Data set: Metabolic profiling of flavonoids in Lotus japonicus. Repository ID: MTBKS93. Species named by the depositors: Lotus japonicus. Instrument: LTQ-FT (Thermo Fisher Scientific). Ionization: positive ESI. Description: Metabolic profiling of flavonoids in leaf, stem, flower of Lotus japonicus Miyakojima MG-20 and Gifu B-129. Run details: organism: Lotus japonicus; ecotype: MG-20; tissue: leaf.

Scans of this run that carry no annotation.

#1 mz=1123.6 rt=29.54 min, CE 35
    1065.7 -> 1000
    1066.7 -> 690
    1105.7 -> 247
    1067.7 -> 163
    1106.7 -> 157
    994.6 -> 74
    1107.7 -> 52
    995.6 -> 43
    1037.7 -> 35
    1095.8 -> 34

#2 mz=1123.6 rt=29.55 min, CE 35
    1065.6 -> 1000
    1066.7 -> 542
    1105.7 -> 194
    1067.6 -> 174
    1106.7 -> 131
    994.5 -> 66
    1107.8 -> 56
    863.5 -> 40
    1095.5 -> 36
    995.6 -> 33

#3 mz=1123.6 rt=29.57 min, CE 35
    1065.6 -> 1000
    1066.6 -> 603
    1105.7 -> 198
    1067.6 -> 165
    1106.7 -> 130
    994.6 -> 75
    1107.7 -> 67
    1037.6 -> 45
    995.7 -> 37
    1095.6 -> 37

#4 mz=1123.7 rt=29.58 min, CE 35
    1065.6 -> 1000
    1066.6 -> 553
    1105.6 -> 228
    1067.7 -> 205
    1106.7 -> 134
    994.5 -> 85
    1107.8 -> 53
    863.4 -> 40
    995.7 -> 35
    1095.6 -> 33
    1061.9 -> 30

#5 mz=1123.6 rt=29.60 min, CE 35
    1065.6 -> 1000
    1066.7 -> 661
    1105.7 -> 227
    1067.6 -> 160
    1106.7 -> 148
    994.5 -> 77
    995.7 -> 54
    1107.7 -> 43
    1095.7 -> 34

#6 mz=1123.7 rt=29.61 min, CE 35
    1065.6 -> 1000
    1066.6 -> 563
    1105.7 -> 232
    1067.7 -> 182
    1106.6 -> 131
    994.6 -> 62
    1107.6 -> 56
    995.6 -> 44
    1095.6 -> 38
    1037.7 -> 37

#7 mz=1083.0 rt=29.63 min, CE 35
    1058.3 -> 1000
    1042.1 -> 950
    1059.0 -> 857
    1051.0 -> 851
    1064.4 -> 786
    1068.8 -> 715
    1054.0 -> 690
    1063.7 -> 689
    1061.1 -> 661
    1039.2 -> 618
    1039.8 -> 556
    1051.8 -> 550
    1053.0 -> 548
    1066.5 -> 483

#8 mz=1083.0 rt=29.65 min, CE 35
    1060.8 -> 1000
    1058.3 -> 824
    1042.0 -> 613
    1057.4 -> 597
    1055.5 -> 578
    1064.8 -> 549
    1059.1 -> 512
    1051.9 -> 473
    1063.9 -> 389
    1066.7 -> 370
    1056.4 -> 357
    1039.1 -> 355
    1050.3 -> 323
    1062.2 -> 318

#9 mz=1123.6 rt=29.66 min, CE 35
    1065.7 -> 1000
    1066.7 -> 624
    1105.7 -> 237
    1067.7 -> 220
    1106.7 -> 165
    994.6 -> 85
    1107.8 -> 53
    995.7 -> 49
    1095.7 -> 31
    1037.6 -> 30

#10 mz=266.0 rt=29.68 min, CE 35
    249.0 -> 1000

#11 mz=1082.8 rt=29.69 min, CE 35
    1061.1 -> 1000
    1058.6 -> 641
    1054.2 -> 444
    1057.9 -> 429
    1052.3 -> 420
    1056.7 -> 411
    1045.7 -> 311
    1065.0 -> 302
    1051.2 -> 302
    1055.8 -> 299
    1055.1 -> 291
    1039.5 -> 276
    1036.1 -> 257
    1063.9 -> 255

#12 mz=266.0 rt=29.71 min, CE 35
    249.0 -> 1000

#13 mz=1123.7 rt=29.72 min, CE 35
    1065.6 -> 1000
    1066.6 -> 658
    1105.6 -> 253
    1067.6 -> 199
    1106.7 -> 149
    994.6 -> 82
    1107.8 -> 68
    995.7 -> 40
    1037.6 -> 37
    1095.5 -> 35
    1038.6 -> 33
    1096.6 -> 30

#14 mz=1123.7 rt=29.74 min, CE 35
    1065.6 -> 1000
    1066.6 -> 600
    1105.7 -> 234
    1067.6 -> 172
    1106.6 -> 161
    994.5 -> 68
    1107.7 -> 49
    995.6 -> 44
    1095.6 -> 38
    1037.6 -> 31

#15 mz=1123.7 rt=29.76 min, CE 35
    1065.6 -> 1000
    1066.6 -> 702
    1067.7 -> 205
    1105.7 -> 201
    1106.6 -> 177
    994.6 -> 83
    995.7 -> 54
    1107.6 -> 51
    1095.6 -> 39
    1096.5 -> 32
    1038.6 -> 32
    1037.7 -> 31

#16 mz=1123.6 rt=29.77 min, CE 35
    1065.6 -> 1000
    1066.6 -> 585
    1105.7 -> 230
    1067.7 -> 196
    1106.7 -> 166
    994.6 -> 70
    995.5 -> 57
    1107.7 -> 57
    1037.7 -> 41

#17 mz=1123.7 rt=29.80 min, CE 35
    1065.7 -> 1000
    1066.6 -> 591
    1105.6 -> 241
    1067.6 -> 185
    1106.7 -> 172
    994.6 -> 79
    1037.6 -> 41
    995.6 -> 37
    1038.7 -> 32
    1107.7 -> 30

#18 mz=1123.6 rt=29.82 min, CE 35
    1065.6 -> 1000
    1066.6 -> 588
    1105.6 -> 224
    1067.6 -> 195
    1106.6 -> 145
    994.5 -> 69
    1107.7 -> 57
    1037.6 -> 43
    995.6 -> 34
    1038.7 -> 32

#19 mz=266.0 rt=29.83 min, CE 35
    249.0 -> 1000

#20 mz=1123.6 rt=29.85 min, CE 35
    1065.6 -> 1000
    1066.6 -> 627
    1105.6 -> 206
    1067.7 -> 182
    1106.7 -> 135
    994.6 -> 65
    995.6 -> 50
    1107.6 -> 47
    1038.6 -> 31

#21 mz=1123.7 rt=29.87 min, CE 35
    1065.6 -> 1000
    1066.6 -> 646
    1105.6 -> 262
    1067.6 -> 215
    1106.7 -> 151
    994.6 -> 73
    1107.8 -> 62
    995.5 -> 48
    1038.7 -> 40
    1037.6 -> 35

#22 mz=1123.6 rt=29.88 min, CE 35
    1065.7 -> 1000
    1066.6 -> 562
    1105.7 -> 233
    1067.7 -> 162
    1106.7 -> 144
    994.6 -> 77
    1107.7 -> 41
    995.6 -> 41
    1095.7 -> 33
    1037.7 -> 32

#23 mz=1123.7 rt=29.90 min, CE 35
    1065.6 -> 1000
    1066.6 -> 588
    1105.7 -> 237
    1067.7 -> 197
    1106.7 -> 154
    994.6 -> 81
    1107.7 -> 55
    995.7 -> 47
    1037.7 -> 41
    1095.7 -> 30

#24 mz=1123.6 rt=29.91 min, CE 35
    1065.6 -> 1000
    1066.6 -> 629
    1105.7 -> 244
    1067.6 -> 185
    1106.6 -> 150
    994.6 -> 70
    1107.7 -> 61
    995.6 -> 43
    1095.6 -> 43
    1037.6 -> 36

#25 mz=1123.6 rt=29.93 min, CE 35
    1065.6 -> 1000
    1066.7 -> 579
    1105.6 -> 219
    1067.6 -> 197
    1106.7 -> 139
    994.6 -> 72
    1107.8 -> 61
    995.6 -> 42
    1037.6 -> 39
    863.5 -> 30

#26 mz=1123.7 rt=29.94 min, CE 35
    1065.7 -> 1000
    1066.6 -> 695
    1105.7 -> 222
    1067.6 -> 200
    1106.7 -> 161
    994.6 -> 76
    1107.8 -> 60
    995.7 -> 46
    1095.6 -> 40
    1037.6 -> 35
    863.4 -> 31

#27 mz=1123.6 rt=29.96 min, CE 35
    1065.6 -> 1000
    1066.6 -> 605
    1105.6 -> 220
    1067.7 -> 206
    1106.6 -> 168
    994.6 -> 81
    1107.7 -> 55
    995.6 -> 43
    1095.7 -> 33

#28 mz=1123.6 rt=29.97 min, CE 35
    1065.6 -> 1000
    1066.6 -> 618
    1105.7 -> 234
    1067.6 -> 192
    1106.7 -> 143
    994.6 -> 77
    1107.7 -> 58
    1037.6 -> 42
    1095.6 -> 39
    995.6 -> 32

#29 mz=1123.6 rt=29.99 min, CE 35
    1065.6 -> 1000
    1066.7 -> 615
    1105.6 -> 219
    1067.6 -> 174
    1106.7 -> 130
    1107.8 -> 70
    994.7 -> 65
    995.7 -> 42
    1037.7 -> 36
    1095.7 -> 34
    863.4 -> 32

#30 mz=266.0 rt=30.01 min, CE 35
    249.0 -> 1000

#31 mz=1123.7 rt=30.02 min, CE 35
    1065.6 -> 1000
    1066.6 -> 620
    1105.7 -> 235
    1067.7 -> 180
    1106.7 -> 150
    994.6 -> 72
    1107.8 -> 45
    995.7 -> 44
    1037.7 -> 34
    1038.8 -> 31

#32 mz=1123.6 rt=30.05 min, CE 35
    1065.6 -> 1000
    1066.6 -> 573
    1105.6 -> 241
    1067.7 -> 183
    1106.7 -> 171
    994.6 -> 71
    995.6 -> 48
    1037.7 -> 37
    1095.6 -> 32

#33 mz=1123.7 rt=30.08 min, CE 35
    1065.7 -> 1000
    1066.6 -> 610
    1105.6 -> 250
    1067.6 -> 190
    1106.7 -> 166
    994.6 -> 69
    995.6 -> 46
    1107.7 -> 44
    1095.6 -> 39
    1037.7 -> 36

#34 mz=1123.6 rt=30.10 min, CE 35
    1065.6 -> 1000
    1066.6 -> 612
    1105.6 -> 215
    1067.7 -> 165
    1106.6 -> 163
    994.6 -> 75
    1107.7 -> 44
    995.6 -> 40
    1095.5 -> 39
    1037.7 -> 36

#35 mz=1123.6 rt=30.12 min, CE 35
    1065.6 -> 1000
    1066.6 -> 563
    1105.7 -> 226
    1067.7 -> 173
    1106.7 -> 164
    994.6 -> 71
    1107.8 -> 47
    995.6 -> 40
    1095.8 -> 37
    1037.7 -> 33

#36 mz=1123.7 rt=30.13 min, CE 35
    1065.6 -> 1000
    1066.6 -> 625
    1105.6 -> 224
    1067.7 -> 206
    1106.7 -> 143
    994.6 -> 86
    995.6 -> 57
    1107.7 -> 54
    1095.7 -> 44

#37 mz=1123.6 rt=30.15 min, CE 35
    1065.6 -> 1000
    1066.6 -> 608
    1105.6 -> 240
    1067.6 -> 190
    1106.7 -> 146
    994.6 -> 63
    1107.8 -> 53
    995.6 -> 50
    1037.6 -> 36

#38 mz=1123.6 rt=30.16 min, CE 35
    1065.6 -> 1000
    1066.6 -> 559
    1105.7 -> 221
    1067.7 -> 195
    1106.7 -> 151
    994.6 -> 71
    1107.7 -> 52
    995.6 -> 45
    1095.6 -> 31
    1037.6 -> 30

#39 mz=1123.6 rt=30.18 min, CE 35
    1065.6 -> 1000
    1066.7 -> 569
    1105.6 -> 233
    1067.8 -> 169
    1106.6 -> 126
    994.5 -> 82
    1095.5 -> 42
    1037.7 -> 32
    1107.6 -> 31

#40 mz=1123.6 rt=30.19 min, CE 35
    1065.6 -> 1000
    1066.6 -> 555
    1105.7 -> 234
    1067.6 -> 162
    1106.6 -> 132
    994.6 -> 62
    1107.7 -> 44
    1037.7 -> 35
    995.7 -> 32
    863.5 -> 30

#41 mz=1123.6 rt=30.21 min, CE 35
    1065.6 -> 1000
    1066.6 -> 621
    1105.6 -> 218
    1067.7 -> 170
    1106.6 -> 155
    994.5 -> 69
    995.6 -> 66
    1107.7 -> 58
    1037.6 -> 33

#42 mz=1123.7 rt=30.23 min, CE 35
    1065.6 -> 1000
    1066.6 -> 618
    1105.6 -> 240
    1067.7 -> 202
    1106.6 -> 142
    994.6 -> 79
    1107.7 -> 50
    995.7 -> 45
    1095.6 -> 45
    1038.6 -> 30
    1037.5 -> 30

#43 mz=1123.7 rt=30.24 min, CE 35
    1065.6 -> 1000
    1066.6 -> 604
    1105.6 -> 237
    1067.6 -> 200
    1106.6 -> 145
    994.6 -> 77
    1107.7 -> 55
    995.7 -> 38
    1037.6 -> 32
    1038.7 -> 32

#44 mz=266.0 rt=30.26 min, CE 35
    249.0 -> 1000

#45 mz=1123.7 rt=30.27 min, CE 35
    1065.6 -> 1000
    1066.6 -> 598
    1105.7 -> 249
    1067.6 -> 186
    1106.7 -> 137
    994.5 -> 72
    1107.6 -> 56
    995.6 -> 51
    1037.6 -> 39
    1095.6 -> 34

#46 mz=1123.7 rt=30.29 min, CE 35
    1065.6 -> 1000
    1066.7 -> 637
    1105.7 -> 226
    1067.6 -> 197
    1106.7 -> 147
    994.6 -> 57
    1107.7 -> 57
    995.6 -> 49
    1037.7 -> 49
    863.4 -> 38
    1096.7 -> 33
    1038.6 -> 31

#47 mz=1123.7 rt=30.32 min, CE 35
    1065.6 -> 1000
    1066.7 -> 617
    1105.6 -> 238
    1067.6 -> 211
    1106.7 -> 180
    994.5 -> 72
    1107.8 -> 49
    1095.8 -> 44
    995.5 -> 43
    1037.7 -> 38

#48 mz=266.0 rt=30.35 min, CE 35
    249.0 -> 1000

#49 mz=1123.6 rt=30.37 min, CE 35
    1065.6 -> 1000
    1066.6 -> 630
    1105.7 -> 248
    1067.6 -> 184
    1106.7 -> 147
    994.6 -> 72
    1107.6 -> 47
    995.6 -> 46
    1095.6 -> 41
    1037.6 -> 31

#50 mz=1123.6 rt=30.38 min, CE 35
    1065.6 -> 1000
    1066.7 -> 654
    1105.7 -> 235
    1067.6 -> 189
    1106.7 -> 154
    994.6 -> 86
    1107.7 -> 55
    995.6 -> 52
    1037.7 -> 34
    1095.6 -> 33

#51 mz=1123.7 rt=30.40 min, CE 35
    1065.6 -> 1000
    1066.6 -> 616
    1105.6 -> 248
    1067.7 -> 204
    1106.6 -> 151
    994.6 -> 76
    1107.8 -> 57
    995.6 -> 52
    1095.6 -> 37
    863.4 -> 34
    1037.6 -> 33
    1096.7 -> 31

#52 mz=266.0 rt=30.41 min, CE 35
    249.0 -> 1000

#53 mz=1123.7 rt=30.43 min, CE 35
    1065.6 -> 1000
    1066.6 -> 587
    1105.7 -> 262
    1067.7 -> 219
    1106.6 -> 132
    994.6 -> 73
    1107.7 -> 51
    1037.6 -> 47
    995.6 -> 37

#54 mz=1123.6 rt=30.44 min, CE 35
    1065.6 -> 1000
    1066.6 -> 608
    1105.6 -> 240
    1067.6 -> 209
    1106.7 -> 167
    994.6 -> 74
    1037.6 -> 55
    995.6 -> 55
    1107.8 -> 54
    1095.7 -> 34

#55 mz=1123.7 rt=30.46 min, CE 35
    1065.7 -> 1000
    1066.6 -> 595
    1105.7 -> 270
    1067.6 -> 197
    1106.7 -> 141
    994.6 -> 84
    1107.7 -> 62
    995.6 -> 46
    1095.7 -> 35
    1037.6 -> 34

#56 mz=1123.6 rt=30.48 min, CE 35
    1065.7 -> 1000
    1066.6 -> 573
    1105.7 -> 207
    1106.7 -> 147
    1067.7 -> 142
    994.6 -> 74
    995.6 -> 51
    1095.7 -> 35
    1107.6 -> 34
    1037.6 -> 30

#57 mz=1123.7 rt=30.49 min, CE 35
    1065.7 -> 1000
    1066.6 -> 614
    1105.7 -> 243
    1067.7 -> 217
    1106.7 -> 148
    994.6 -> 75
    995.6 -> 59
    1107.7 -> 46
    1095.6 -> 40
    1038.7 -> 34
    1037.6 -> 33

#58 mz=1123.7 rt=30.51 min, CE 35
    1065.6 -> 1000
    1066.7 -> 629
    1105.6 -> 214
    1067.7 -> 200
    1106.7 -> 144
    994.6 -> 68
    1107.8 -> 56
    995.6 -> 42

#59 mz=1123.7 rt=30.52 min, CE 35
    1065.6 -> 1000
    1066.6 -> 581
    1105.7 -> 243
    1067.7 -> 212
    1106.7 -> 165
    994.6 -> 71
    1107.7 -> 51
    995.6 -> 50
    1095.6 -> 39

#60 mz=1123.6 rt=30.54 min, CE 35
    1065.6 -> 1000
    1066.6 -> 573
    1105.7 -> 224
    1067.6 -> 186
    1106.7 -> 157
    994.6 -> 85
    1107.7 -> 61
    1037.7 -> 42
    995.6 -> 30
